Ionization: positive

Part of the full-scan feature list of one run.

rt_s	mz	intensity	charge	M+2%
589	113.963	5.3e1	-	-
589	944.094	1.4e1	-	-
589	1179.355	1.8e1	-	-
590	111.520	2.0e1	-	-
590	943.704	1.5e1	-	-
591	130.967	3.8e1	-	-
591	143.964	1.7e1	-	-
594	184.081	1.3e1	-	-
595	130.965	3.9e1	-	-
595	169.978	1.8e1	-	-
597	111.987	1.4e1	-	-
598	158.002	2.9e1	-	-
598	139.990	2.8e1	-	-
599	186.959	4.8e1	-	-
600	387.190	3.4e1	-	-
600	115.963	2.1e1	-	-
601	158.004	2.2e1	-	-
601	112.958	1.4e1	-	-
602	169.980	1.4e1	-	-
602	145.944	1.3e1	-	-
604	113.964	5.7e1	-	-
604	186.957	3.9e1	-	-
604	437.190	1.8e1	-	-
605	446.250	5.8e1	-	-
605	184.984	1.7e1	-	-
605	462.274	1.3e1	-	-
605	141.958	4.5e1	-	-
606	241.885	1.6e1	-	-
606	318.301	7.4e1	-	-
607	119.086	1.2e1	-	-
608	139.989	3.2e1	-	-
608	182.980	1.8e1	-	-
608	156.985	1.3e1	-	-
609	297.241	1.4e1	-	-
609	158.002	2.9e1	-	-
609	184.988	1.6e1	-	-
610	111.982	1.8e1	-	-
610	253.220	1.7e1	-	-
611	346.297	7.0e1	-	-
611	186.960	4.2e1	-	-
611	100.508	2.4e1	-	-
611	115.961	2.2e1	-	-
611	112.518	1.3e1	-	-
612	128.951	3.9e1	-	-
613	360.309	7.2e1	1	-
613	337.233	6.9e1	-	-
613	157.997	3.3e1	-	-
613	191.178	3.7e1	-	-
613	1032.518	2.4e1	1	-
614	115.966	2.5e1	-	-
614	141.962	5.4e1	-	-
614	184.982	1.6e1	-	-
615	115.970	2.0e1	-	-
615	135.118	4.4e1	-	-
616	130.008	1.7e1	-	-
616	140.993	1.4e1	-	-
616	112.963	1.3e1	-	-
617	191.181	4.3e1	-	-
617	135.115	3.6e1	-	-
617	569.237	2.6e1	-	-
617	361.314	2.0e1	-	-
617	367.643	4.8e1	-	-
617	186.956	3.4e1	-	-
618	515.311	6.1e1	-	-
618	715.317	2.1e1	-	-
618	279.227	1.6e1	-	-
619	704.321	7.2e1	-	-
619	243.214	2.8e1	-	-
619	575.255	1.9e1	-	-
619	1042.507	1.4e1	-	-
619	368.144	6.5e1	2	-
619	346.297	5.2e1	-	-
619	678.361	2.9e1	-	-
619	703.341	1.3e1	-	-
620	677.374	6.8e1	1	10
620	405.344	2.8e1	-	-
620	336.266	2.1e1	-	-
620	309.202	1.7e1	-	-
620	262.223	2.4e1	-	-
620	615.296	1.7e1	-	-
620	130.009	1.4e1	-	-
621	571.233	3.7e1	-	-
621	696.398	3.1e1	-	-
622	111.519	1.8e1	-	-
622	139.986	3.0e1	-	-
622	499.313	2.0e1	-	-
623	701.338	5.0e1	-	-
623	110.019	3.0e1	-	-
623	1152.614	1.7e1	-	-
624	115.967	2.0e1	-	-
624	151.099	1.7e1	-	-
624	429.173	1.3e1	-	-
625	158.960	7.3e1	-	-
625	381.256	5.0e1	-	-
625	474.247	2.2e1	-	-
625	130.965	2.9e1	-	-
625	391.320	2.0e1	-	-
626	100.508	2.2e1	-	-
626	450.211	1.7e1	-	-
627	516.304	2.1e1	-	-
628	412.208	3.1e1	-	-
628	111.521	2.1e1	-	-
628	540.305	2.7e1	-	-
629	617.235	3.5e1	-	-
629	110.016	2.8e1	-	-
629	143.961	2.1e1	-	-
630	492.274	7.1e1	-	-
630	240.093	1.7e1	-	-
630	184.068	1.6e1	-	-
631	113.965	5.0e1	-	-
631	130.968	3.5e1	-	-
631	213.145	1.9e1	-	-
631	130.007	1.5e1	-	-
631	140.990	1.3e1	-	-
631	111.986	1.2e1	-	-
632	186.953	2.3e1	-	-
632	286.619	2.1e1	-	-
632	240.102	1.3e1	-	-
633	112.957	1.4e1	-	-
633	184.985	2.1e1	-	-
633	157.999	1.8e1	-	-
633	111.982	1.5e1	-	-
633	277.175	1.2e1	-	-
634	461.269	1.4e1	-	-
634	497.306	7.0e1	1	-
634	659.359	6.7e1	1	-
634	677.374	3.5e1	-	-
634	722.417	2.4e1	-	-
634	1375.696	1.9e1	-	-
634	1044.013	1.7e1	-	-
634	673.294	1.7e1	-	-
635	704.327	7.2e1	-	-
635	515.318	6.7e1	-	-
635	368.138	5.1e1	-	-
635	708.402	3.9e1	-	-
635	733.291	3.8e1	-	-
635	366.145	3.7e1	-	-
635	1043.508	2.8e1	-	-
635	294.211	2.4e1	-	-
635	1370.746	2.2e1	-	-
635	368.649	2.2e1	-	-
635	716.345	2.0e1	-	-
635	279.236	1.2e1	-	-
635	706.826	4.1e1	-	-
635	243.214	3.4e1	-	-
635	358.160	1.9e1	-	-
635	568.222	1.8e1	-	-
635	1371.726	1.6e1	-	-
636	704.312	6.3e1	-	-
637	468.305	3.9e1	-	-
637	516.320	2.4e1	-	-
638	158.963	6.8e1	-	-
638	243.207	2.8e1	-	-
638	158.002	2.1e1	-	-
638	648.197	1.5e1	-	-
638	262.227	2.2e1	-	-
638	355.269	1.9e1	-	-
639	1152.631	3.4e1	1	-
640	479.290	1.4e1	-	-
640	275.202	4.2e1	-	-
640	617.259	2.3e1	-	-
640	115.964	1.4e1	-	-
641	469.144	1.6e1	-	-
641	130.005	1.5e1	-	-
642	286.624	2.5e1	-	-
642	184.982	2.3e1	-	-
642	452.238	4.4e1	-	-
643	493.271	2.9e1	-	-
644	158.003	2.6e1	-	-
644	492.264	6.9e1	-	-
644	110.017	2.9e1	-	-
645	492.274	5.8e1	1	-
646	112.517	1.6e1	-	-
646	139.990	3.1e1	-	-
646	182.975	1.8e1	-	-
647	158.000	2.5e1	-	-
647	145.949	1.3e1	-	-
647	140.995	1.3e1	-	-
647	100.508	3.5e1	-	-
649	111.982	1.3e1	-	-
651	111.519	3.0e1	-	-
651	143.960	1.9e1	-	-
651	130.009	1.8e1	-	-
651	141.000	1.5e1	-	-
652	111.978	1.6e1	-	-
653	184.984	2.3e1	-	-
654	521.267	2.0e1	-	-
656	130.970	2.2e1	-	-
657	348.134	3.2e1	-	-
657	331.135	2.7e1	-	-
657	115.966	1.6e1	-	-
657	233.157	1.2e1	-	-
658	331.130	2.9e1	-	-
659	595.275	3.3e1	-	-
659	1016.534	2.2e1	-	-
659	259.206	1.5e1	-	-
659	110.018	3.5e1	-	-
660	143.960	2.2e1	-	-
661	578.286	2.6e1	-	-
661	578.273	2.7e1	-	-
662	430.890	2.0e1	-	-
662	349.137	1.5e1	-	-
663	351.149	3.8e1	-	-
663	333.133	2.1e1	-	-
664	661.364	1.5e1	-	-
664	263.233	1.4e1	-	-
666	139.987	3.1e1	-	-
666	115.961	1.9e1	-	-
667	506.253	6.2e1	-	-
667	701.353	2.7e1	-	-
668	488.245	6.4e1	1	-
668	259.203	3.4e1	-	-
669	229.044	1.8e1	-	-
669	421.162	1.8e1	-	-
669	600.173	1.6e1	-	-
669	558.162	7.4e1	-	-
669	559.171	5.8e1	1	98
669	467.122	3.1e1	-	-
670	559.157	4.9e1	-	-
670	141.962	3.8e1	-	-
670	139.991	2.8e1	-	-
670	302.981	1.6e1	-	-
670	158.004	2.2e1	-	-
670	281.088	2.0e1	-	-
670	247.056	1.9e1	-	-
670	1062.421	1.7e1	-	-
670	550.301	1.3e1	-	-
671	494.321	3.1e1	-	-
671	1065.409	2.1e1	-	-
671	291.193	3.7e1	-	-
672	128.953	2.7e1	-	-
672	291.202	2.5e1	-	-
672	955.566	2.4e1	-	-
673	143.954	1.3e1	-	-
673	117.960	1.2e1	-	-
674	542.312	6.0e1	-	-
674	619.255	5.0e1	-	-
674	287.626	4.4e1	-	-
674	141.958	3.9e1	-	-
674	240.097	3.6e1	-	-
674	547.300	3.1e1	-	-
674	502.314	2.2e1	-	-
674	548.802	1.8e1	-	-
675	412.203	7.4e1	-	-
675	240.101	4.3e1	-	-
675	1040.655	3.2e1	-	-
675	335.163	2.1e1	-	-
675	548.289	3.9e1	-	-
675	453.248	2.5e1	-	-
676	413.212	1.5e1	-	-
676	184.072	2.4e1	-	-
676	577.236	1.2e1	-	-
677	1056.554	2.6e1	-	-
677	597.306	1.6e1	-	-
677	392.172	1.5e1	-	-
677	601.259	5.0e1	1	-
677	636.209	4.0e1	-	-
678	603.243	3.1e1	-	-
678	562.273	3.1e1	-	-
678	130.968	1.8e1	-	-
678	288.625	2.1e1	-	-
678	289.629	1.3e1	-	-
679	637.195	5.7e1	-	-
679	634.195	4.8e1	-	-
679	546.784	2.6e1	-	-
679	632.182	7.2e1	-	-
679	543.282	3.7e1	-	-
679	139.985	3.1e1	-	-
679	569.230	2.5e1	-	-
679	1151.502	1.8e1	-	-
679	145.948	1.5e1	-	-
680	581.281	6.0e1	-	-
680	545.271	2.0e1	-	-
680	278.626	1.6e1	-	-
680	563.260	1.6e1	-	-
680	1154.524	1.4e1	-	-
680	412.213	3.6e1	-	-
680	544.271	2.4e1	2	-
681	141.964	5.2e1	1	-
681	535.205	2.4e1	-	-
681	130.965	2.1e1	-	-
681	524.089	1.3e1	-	-
681	338.275	2.7e1	-	-
681	243.208	2.1e1	-	-
682	440.282	2.5e1	-	-
682	112.517	2.1e1	-	-
682	483.332	2.3e1	-	-
682	158.004	2.1e1	-	-
682	182.971	1.7e1	-	-
683	543.279	1.6e1	-	-
683	262.215	1.6e1	-	-
683	482.320	6.3e1	-	-
683	524.281	3.7e1	-	-
684	568.222	2.9e1	-	-
684	128.954	2.5e1	-	-
685	115.965	2.7e1	-	-
685	169.975	1.2e1	-	-
685	338.274	2.4e1	-	-
686	1052.574	1.3e1	-	-
686	527.233	6.4e1	-	-
686	701.373	2.6e1	-	-
686	547.363	2.3e1	-	-
686	392.179	2.2e1	-	-
687	955.557	6.0e1	-	-
687	471.142	4.7e1	-	-
687	500.277	2.4e1	-	-
687	370.172	2.1e1	-	-
688	1010.501	3.6e1	-	-
688	275.203	2.9e1	-	-
688	155.015	2.2e1	-	-
688	211.038	1.8e1	-	-
688	532.203	2.0e1	-	-
688	1064.406	1.5e1	-	-
689	561.171	5.8e1	1	-
689	529.241	4.5e1	-	-
689	955.577	4.4e1	-	-
689	110.015	2.7e1	-	-
689	211.033	1.6e1	-	-
689	281.084	1.6e1	-	-
689	229.049	4.1e1	-	-
689	1066.444	2.2e1	-	-
690	259.205	7.2e1	1	-
690	1011.500	5.8e1	1	-
690	559.169	4.2e1	-	-
690	540.749	3.6e1	-	-
690	186.960	2.7e1	-	-
690	541.757	2.5e1	-	-
690	1036.443	1.9e1	1	-
690	300.979	1.8e1	-	-
690	539.741	1.5e1	-	-
690	997.613	6.5e1	1	-
690	1040.655	4.8e1	1	-
690	1067.448	3.3e1	-	-
690	288.633	3.2e1	-	-
690	141.960	2.7e1	-	-
691	542.317	6.9e1	-	-
691	997.628	6.7e1	-	-
691	412.203	6.4e1	-	-
691	558.161	5.2e1	-	-
691	1025.585	4.7e1	-	-
691	443.169	1.4e1	-	-
691	1024.565	7.5e1	-	-
691	541.249	2.4e1	-	-
691	240.100	2.1e1	-	-
691	535.213	1.8e1	-	-
691	527.785	1.7e1	-	-
691	282.090	1.5e1	-	-
692	563.173	3.3e1	-	-
692	527.759	1.3e1	-	-
693	139.989	3.1e1	-	-
693	158.000	1.9e1	-	-
693	620.235	1.4e1	-	-
693	546.777	2.6e1	-	-
694	619.255	2.4e1	-	-
694	553.270	5.3e1	-	-
694	993.589	4.8e1	-	-
694	547.779	1.6e1	-	-
695	515.322	4.8e1	-	-
695	243.214	4.1e1	-	-
695	471.228	3.8e1	-	-
695	545.781	3.7e1	-	-
695	100.506	2.7e1	-	-
695	288.631	2.5e1	-	-
695	572.232	1.9e1	-	-
695	431.204	2.2e1	-	-
695	405.255	1.8e1	-	-
695	407.184	1.8e1	-	-
696	544.783	4.0e1	-	-
696	511.246	2.6e1	-	-
696	576.242	1.7e1	-	-
696	620.252	1.5e1	-	-
696	543.277	5.9e1	-	-
696	543.772	4.4e1	-	-
696	287.122	2.6e1	-	-
697	158.961	4.7e1	-	-
697	633.197	3.7e1	-	-
697	637.197	2.6e1	-	-
697	580.280	7.5e1	-	-
697	617.234	2.0e1	-	-
697	1149.515	1.8e1	-	-
697	413.220	1.3e1	-	-
698	543.277	5.9e1	-	-
698	569.237	5.0e1	-	-
698	141.959	3.7e1	-	-
698	511.254	2.6e1	-	-
698	143.959	2.3e1	-	-
698	423.258	1.9e1	-	-
699	309.205	2.9e1	-	-
699	158.003	2.3e1	-	-
699	309.015	1.7e1	-	-
699	516.319	1.5e1	-	-
699	405.272	1.5e1	-	-
700	406.170	1.9e1	-	-
700	130.965	1.8e1	-	-
701	338.278	7.2e1	-	-
702	619.284	4.1e1	-	-
703	128.950	2.7e1	-	-
703	140.994	2.4e1	-	-
704	650.215	2.3e1	-	-
705	350.151	2.5e1	-	-
